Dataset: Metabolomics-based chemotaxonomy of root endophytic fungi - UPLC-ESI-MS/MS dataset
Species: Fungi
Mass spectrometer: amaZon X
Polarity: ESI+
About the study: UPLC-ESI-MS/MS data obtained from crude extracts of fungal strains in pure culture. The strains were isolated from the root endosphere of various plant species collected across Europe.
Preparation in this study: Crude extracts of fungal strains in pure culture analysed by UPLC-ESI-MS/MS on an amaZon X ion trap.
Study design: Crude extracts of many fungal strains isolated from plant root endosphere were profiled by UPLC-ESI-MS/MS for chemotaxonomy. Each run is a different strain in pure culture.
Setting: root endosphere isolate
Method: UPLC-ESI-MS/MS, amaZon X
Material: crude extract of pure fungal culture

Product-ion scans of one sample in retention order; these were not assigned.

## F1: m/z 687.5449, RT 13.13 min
405.037 35
406.028 7
407.040 6
431.003 11
433.053 9
489.202 17
513.262 11
515.233 100
516.238 36
517.222 16
543.239 6
667.562 16
670.648 6
671.418 6

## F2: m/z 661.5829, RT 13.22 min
221.818 3
222.974 5
380.123 3
405.017 30
406.008 13
487.068 3
488.147 4
489.188 100
490.237 20
491.214 4
503.302 5
535.026 6
578.741 3
642.486 7

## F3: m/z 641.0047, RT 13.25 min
283.026 100
283.130 16
284.215 42
384.151 12
399.022 13
495.147 17
499.166 23
509.053 13
559.069 49
581.277 25
594.308 16
603.526 19
621.250 29
624.499 12

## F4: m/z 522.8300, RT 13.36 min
268.057 8
270.194 92
271.192 23
272.164 13
296.053 3
296.275 5
298.125 100
299.279 18
311.875 5
495.273 2

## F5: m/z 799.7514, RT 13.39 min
333.024 28
489.184 26
503.150 17
515.231 41
517.149 28
541.203 27
543.209 93
544.184 43
545.206 45
627.445 100
628.361 30
629.366 44
641.445 24
781.503 22

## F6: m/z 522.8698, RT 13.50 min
270.148 100
271.209 4
272.209 25
278.960 6
298.148 91
299.281 15

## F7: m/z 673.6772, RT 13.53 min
375.201 10
391.029 11
417.008 44
417.953 9
418.947 13
489.249 45
490.211 14
501.201 100
502.320 9
503.262 19
515.253 61
516.234 29
655.418 16
656.414 12

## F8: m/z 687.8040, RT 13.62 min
405.055 27
406.048 8
407.055 7
416.256 8
431.014 26
432.918 8
487.122 17
489.182 30
490.204 11
515.193 100
516.117 28
516.273 9
517.120 10
599.323 14

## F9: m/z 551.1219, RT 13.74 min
255.865 7
284.357 6
296.084 5
298.220 100
299.156 42
300.084 5
329.117 3
339.053 4
457.053 11
466.992 5
479.151 13

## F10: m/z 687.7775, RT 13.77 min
405.090 26
406.029 9
431.018 34
432.029 6
489.176 13
490.084 5
490.257 5
493.133 7
515.238 100
516.227 43
517.141 10
606.248 3
668.404 5
669.532 3

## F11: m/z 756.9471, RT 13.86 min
473.069 58
475.036 29
478.250 54
479.202 36
496.142 35
501.141 100
515.227 43
517.115 26
583.288 31
585.138 25
585.333 23
601.235 24
739.528 33
741.470 22

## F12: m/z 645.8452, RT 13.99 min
368.991 37
374.991 40
388.991 56
391.042 49
419.147 46
464.147 33
488.272 39
489.223 69
560.085 36
601.416 44
626.304 31
626.866 58
627.312 78
628.397 100

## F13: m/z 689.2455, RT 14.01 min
404.868 14
406.038 11
431.012 44
434.985 15
475.187 10
489.206 52
493.158 9
515.191 100
516.258 27
517.194 23
518.141 11
607.082 11
670.320 14
687.460 9

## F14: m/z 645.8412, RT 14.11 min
220.928 65
310.928 36
350.991 29
388.998 65
391.122 100
458.996 35
462.147 27
475.096 49
489.084 44
501.209 23
504.241 28
557.272 23
626.284 25
627.461 32

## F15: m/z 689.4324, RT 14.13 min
404.934 26
405.957 13
430.996 12
432.071 18
489.144 18
515.199 91
516.257 61
517.184 100
518.187 18
519.172 16
531.217 12
607.331 47
672.433 14
687.459 18

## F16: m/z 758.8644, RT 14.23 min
236.003 5
237.074 3
391.153 3
478.192 100
479.186 30
480.195 100
481.169 35
482.154 4
496.166 44
497.226 19
498.208 54
499.239 10
673.407 3
685.426 3

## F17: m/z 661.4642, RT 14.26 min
199.022 11
283.190 16
402.959 6
405.025 43
462.204 10
489.205 100
490.185 10
490.453 7
491.095 7
515.279 6
579.209 7
601.397 8
643.492 8
659.412 9

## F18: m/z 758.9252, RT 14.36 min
374.992 6
478.151 75
479.193 29
480.173 100
481.195 33
496.148 36
497.242 16
498.249 57
499.188 10
501.087 12
587.452 6
673.432 7
739.511 6
741.590 9

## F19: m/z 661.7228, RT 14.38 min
283.166 7
309.181 4
404.981 35
405.954 4
467.140 3
489.197 100
490.174 13
491.170 11
599.398 2
603.272 3
642.523 3

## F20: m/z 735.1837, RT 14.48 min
322.928 32
452.960 27
456.179 42
457.210 53
502.104 44
519.083 49
521.074 30
607.272 31
653.461 29
654.372 100
654.489 33
655.398 27
689.385 53
733.431 89

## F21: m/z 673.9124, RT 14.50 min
335.071 22
417.026 96
475.190 20
489.158 100
501.161 100
502.101 25
504.061 27
515.199 57
516.228 14
555.347 16
585.327 49
589.067 18
655.394 52
656.337 37

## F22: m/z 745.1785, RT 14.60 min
607.340 15
608.292 5
663.361 100
664.355 55
665.362 12
743.516 3

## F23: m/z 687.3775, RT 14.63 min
405.039 12
430.989 16
489.131 8
490.196 4
493.291 4
515.229 100
516.183 12
517.070 6
517.333 9
605.196 5
615.427 4
669.255 4
670.373 5
685.350 6

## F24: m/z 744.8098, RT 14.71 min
607.312 13
608.326 6
609.292 4
610.344 2
662.327 4
663.375 100
664.356 42
665.378 10
666.460 3

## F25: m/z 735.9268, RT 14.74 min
353.084 4
454.090 4
472.186 12
480.163 7
498.248 7
520.097 8
533.143 5
536.213 4
569.303 5
653.316 36
654.286 100
655.300 22
656.279 10
733.509 5

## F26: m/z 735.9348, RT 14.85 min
236.004 10
454.248 100
455.254 12
456.146 14
472.271 26
473.213 15
480.173 47
498.120 12
537.454 10
606.305 17
653.182 11
654.414 10
655.162 13
719.460 12

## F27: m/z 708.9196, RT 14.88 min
276.128 28
510.292 96
511.374 45
512.367 20
528.447 78
529.332 49
530.377 42
546.304 67
547.332 21
607.300 34
608.288 36
641.321 20
663.391 100
664.414 50

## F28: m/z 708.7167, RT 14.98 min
252.213 10
510.298 79
511.331 30
528.340 23
529.340 10
530.164 9
546.457 14
597.897 9
607.345 50
641.533 23
663.343 100
664.371 32
691.500 12
692.430 10

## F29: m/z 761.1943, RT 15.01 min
236.018 9
478.190 5
479.195 4
480.197 100
481.200 38
482.191 13
483.242 4
496.238 6
498.216 50
499.191 18
500.174 7

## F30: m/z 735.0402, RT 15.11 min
236.028 23
237.027 3
456.184 100
457.215 30
458.267 6
474.225 60
475.173 13
476.280 3
478.150 51
479.100 20
480.131 3
496.218 23
497.119 5
733.398 3

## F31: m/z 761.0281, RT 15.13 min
235.992 13
478.203 20
479.152 5
480.198 100
481.167 35
482.224 44
483.130 10
496.186 14
498.180 39
499.326 8
500.204 20
501.265 4
505.117 5
672.477 4

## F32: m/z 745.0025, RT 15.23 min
286.959 12
433.253 12
458.983 14
487.180 18
505.241 11
517.096 11
518.240 11
573.304 11
608.236 13
609.272 19
658.334 15
664.327 100
725.321 27
743.022 14

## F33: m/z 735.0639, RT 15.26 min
236.028 16
237.049 4
456.200 100
457.205 26
458.225 5
474.254 47
475.155 11
478.190 47
479.177 10
496.149 17
497.223 3
498.195 3
689.392 2
703.647 2

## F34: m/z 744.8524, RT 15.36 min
433.022 10
454.085 11
467.428 14
531.147 14
535.960 17
547.178 19
607.147 11
608.386 13
631.522 13
647.209 10
664.396 100
665.365 11
710.742 12
727.306 11

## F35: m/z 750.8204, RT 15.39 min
366.116 24
459.121 40
466.084 21
468.147 34
496.162 93
497.223 82
524.178 30
525.242 37
592.429 25
622.274 21
687.397 28
705.462 29
732.488 100
733.623 26

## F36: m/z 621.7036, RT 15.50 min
212.864 19
312.173 8
327.083 20
335.948 5
338.958 23
367.124 58
368.021 14
438.959 42
452.021 21
519.271 19
558.335 41
575.397 100
582.334 28
620.178 33

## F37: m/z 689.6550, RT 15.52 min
296.053 6
375.241 6
405.059 40
405.988 5
406.990 5
495.022 5
517.266 100
518.206 35
519.045 5
533.241 5
538.397 5
545.209 6
603.386 4
672.274 4

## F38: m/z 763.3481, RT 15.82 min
351.897 4
463.010 4
482.188 8
505.165 4
506.223 4
560.995 4
561.284 6
621.537 4
681.056 15
681.399 94
682.338 100
683.047 8
683.328 35
743.463 5

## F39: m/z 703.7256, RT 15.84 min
230.897 25
418.980 100
432.303 43
504.147 42
569.302 62
570.203 43
616.553 21
621.092 24
635.389 77
635.643 32
636.185 27
636.543 26
661.398 33
685.365 17

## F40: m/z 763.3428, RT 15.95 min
235.969 28
480.165 94
481.113 14
482.214 100
483.215 27
498.213 34
499.233 21
500.270 55
501.328 16
502.195 11
532.116 10
589.426 11
682.325 54
717.366 10

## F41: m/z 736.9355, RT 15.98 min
236.029 19
236.985 3
456.194 100
457.206 24
458.274 3
474.211 47
475.233 13
480.179 52
481.203 16
482.226 2
498.178 14
499.234 5

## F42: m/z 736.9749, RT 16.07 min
236.036 27
237.044 3
456.212 100
457.199 43
458.304 3
474.223 59
475.221 15
480.191 59
481.203 16
482.112 3
498.249 24
499.142 5
538.430 7
574.349 4

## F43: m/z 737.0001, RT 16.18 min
236.009 22
456.166 100
457.208 27
458.206 4
474.202 48
475.158 12
480.174 54
481.256 16
498.171 14
499.195 5
576.508 2

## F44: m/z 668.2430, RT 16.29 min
264.900 8
312.178 11
341.084 17
363.928 8
456.169 29
457.085 8
518.397 7
586.147 13
586.359 21
587.314 100
588.349 36
589.272 9
607.116 19
622.147 11

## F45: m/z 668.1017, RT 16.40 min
283.115 23
302.991 26
374.993 56
389.272 24
430.053 13
435.104 26
502.052 13
586.436 29
587.479 100
588.210 20
588.961 20
631.459 38
649.491 13
650.428 28

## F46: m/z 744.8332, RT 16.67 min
463.026 2
601.564 3
603.394 2
607.254 16
608.265 5
663.362 100
664.381 53
664.984 3
665.396 10

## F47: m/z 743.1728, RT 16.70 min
607.273 13
608.261 8
609.378 4
663.371 100
664.362 47
665.412 4

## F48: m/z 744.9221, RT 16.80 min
266.866 3
460.023 3
489.147 7
602.408 4
606.973 3
607.271 14
608.309 6
609.365 4
663.384 100
664.313 62
665.404 16
666.338 8
724.881 3
728.331 9

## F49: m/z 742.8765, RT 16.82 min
322.928 3
415.179 3
464.144 4
481.054 4
601.545 3
603.459 3
607.317 14
608.217 7
663.376 100
664.390 50
665.273 3
696.897 3
697.396 4
726.490 2

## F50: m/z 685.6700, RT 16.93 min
282.147 19
356.995 11
404.886 10
446.115 8
501.116 13
603.515 8
604.920 38
640.198 13
648.506 9
649.334 20
666.584 100
667.681 66
668.435 23
669.553 14

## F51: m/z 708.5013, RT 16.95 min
296.272 8
542.428 7
607.262 37
608.151 18
608.332 8
619.305 8
663.335 100
664.330 26
689.456 6
690.209 8
690.576 5
691.264 10
691.866 10
692.551 8

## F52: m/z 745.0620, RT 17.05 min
487.022 30
489.091 28
521.272 19
571.304 23
574.272 29
586.837 32
603.452 100
604.488 73
605.469 41
664.440 52
665.397 23
725.665 26
728.493 22
743.484 25

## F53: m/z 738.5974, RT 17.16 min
260.003 14
276.115 61
456.141 17
481.268 15
557.971 19
558.390 100
559.520 21
560.429 26
561.636 15
576.415 45
577.247 16
599.237 15
692.210 19
721.551 19

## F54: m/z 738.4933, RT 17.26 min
259.049 38
276.197 56
299.934 22
340.266 32
396.366 18
441.182 20
456.130 70
457.126 34
481.148 26
558.428 100
559.420 49
560.591 23
576.431 65
576.893 19

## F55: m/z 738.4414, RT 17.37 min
276.126 27
301.054 23
342.148 16
420.129 19
456.188 35
474.080 25
480.166 36
498.392 14
558.339 100
558.470 21
559.457 34
576.393 15
577.429 25
654.147 15
